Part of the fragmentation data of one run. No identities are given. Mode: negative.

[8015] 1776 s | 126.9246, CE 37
strong (>30%): 126.9051

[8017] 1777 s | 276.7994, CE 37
strong (>30%): 126.9051 276.7996

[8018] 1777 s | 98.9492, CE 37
strong (>30%): 98.9491
medium (5-30%): 82.9542

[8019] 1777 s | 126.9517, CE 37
strong (>30%): 126.9052
weak (<5%): 127.0493

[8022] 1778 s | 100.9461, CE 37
strong (>30%): 100.9462
medium (5-30%): 84.9512
weak (<5%): 71.0674 71.0634

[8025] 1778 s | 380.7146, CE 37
strong (>30%): 126.9051
medium (5-30%): 380.7150

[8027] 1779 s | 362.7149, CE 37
strong (>30%): 362.7145 126.9053
medium (5-30%): 235.0378 262.0699 340.6705 345.0497 116.0955

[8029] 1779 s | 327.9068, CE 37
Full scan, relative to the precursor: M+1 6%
strong (>30%): 126.9051

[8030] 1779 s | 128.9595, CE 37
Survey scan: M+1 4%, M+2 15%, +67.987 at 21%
strong (>30%): 72.5751 88.2049 66.5529 84.5733 87.9898 70.6028 62.0005 51.5749 51.9944 67.5225

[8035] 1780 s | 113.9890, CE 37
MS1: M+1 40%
strong (>30%): 79.9649 52.8162 68.1269 73.0228 62.8047

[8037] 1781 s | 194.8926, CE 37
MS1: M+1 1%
strong (>30%): 126.9052
weak (<5%): 194.8928

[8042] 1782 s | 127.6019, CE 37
strong (>30%): 72.4300 90.7570 58.7601 106.7558 54.0158

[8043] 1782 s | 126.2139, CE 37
strong (>30%): 84.3399 118.1876 57.1422 78.0147

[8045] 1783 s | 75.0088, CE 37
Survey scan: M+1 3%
strong (>30%): 75.0088
medium (5-30%): 72.9931

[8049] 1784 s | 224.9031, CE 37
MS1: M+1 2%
strong (>30%): 126.9052
weak (<5%): 224.9045

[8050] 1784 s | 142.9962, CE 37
strong (>30%): 75.0089
medium (5-30%): 89.8770
weak (<5%): 108.8744 107.9693

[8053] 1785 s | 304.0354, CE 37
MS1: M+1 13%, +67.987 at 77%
strong (>30%): 232.0148 237.2637 89.0368 97.0206 88.0331

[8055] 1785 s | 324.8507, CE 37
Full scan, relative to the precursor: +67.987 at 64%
strong (>30%): 126.9052
medium (5-30%): 256.8630 63.2637 317.5201 69.1555 140.4078 62.6017 56.7583

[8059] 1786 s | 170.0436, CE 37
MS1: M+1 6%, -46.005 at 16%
strong (>30%): 102.0561
medium (5-30%): 103.3493 74.5396 80.6322 103.3626 93.9603

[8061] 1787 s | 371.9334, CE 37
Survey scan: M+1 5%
strong (>30%): 126.9052

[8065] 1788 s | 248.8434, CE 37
strong (>30%): 98.9492
medium (5-30%): 248.8431 126.9052 112.9858

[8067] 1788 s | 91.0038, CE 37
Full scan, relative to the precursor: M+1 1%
strong (>30%): 89.0029 66.4319 66.8242

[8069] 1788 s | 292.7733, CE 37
strong (>30%): 126.9052 292.7733
weak (<5%): 216.0705 105.0840

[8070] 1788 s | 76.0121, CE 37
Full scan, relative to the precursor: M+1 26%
strong (>30%): 76.0123 70.9993 70.9953
medium (5-30%): 64.4286

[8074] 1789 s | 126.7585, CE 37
strong (>30%): 126.9052

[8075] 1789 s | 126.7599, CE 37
strong (>30%): 126.9051
weak (<5%): 127.0491

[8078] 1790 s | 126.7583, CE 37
strong (>30%): 126.9051
weak (<5%): 127.0487

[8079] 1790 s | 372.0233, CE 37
strong (>30%): 126.9052

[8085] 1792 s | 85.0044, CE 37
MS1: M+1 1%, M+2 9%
strong (>30%): 85.0044
medium (5-30%): 72.4147 50.3066
weak (<5%): 52.5118 63.3468

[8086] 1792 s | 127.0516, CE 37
strong (>30%): 126.9051

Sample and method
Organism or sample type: Mus musculus
Mass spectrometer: Thermo Q Exactive Plus Orbitrap
Sample: material: primary hepatocytes; genotype: wild type; treatment: 5 mM glutamine resupply after glutamine-free medium; time: 60 min after glutamine; chromatography: Other; HILICpak VT50 2D column (150 mm x 2.0 mm, 5 µm particle size, Shodex, Japan)
Study: GLS2KO vs WT mouse hepatocytes
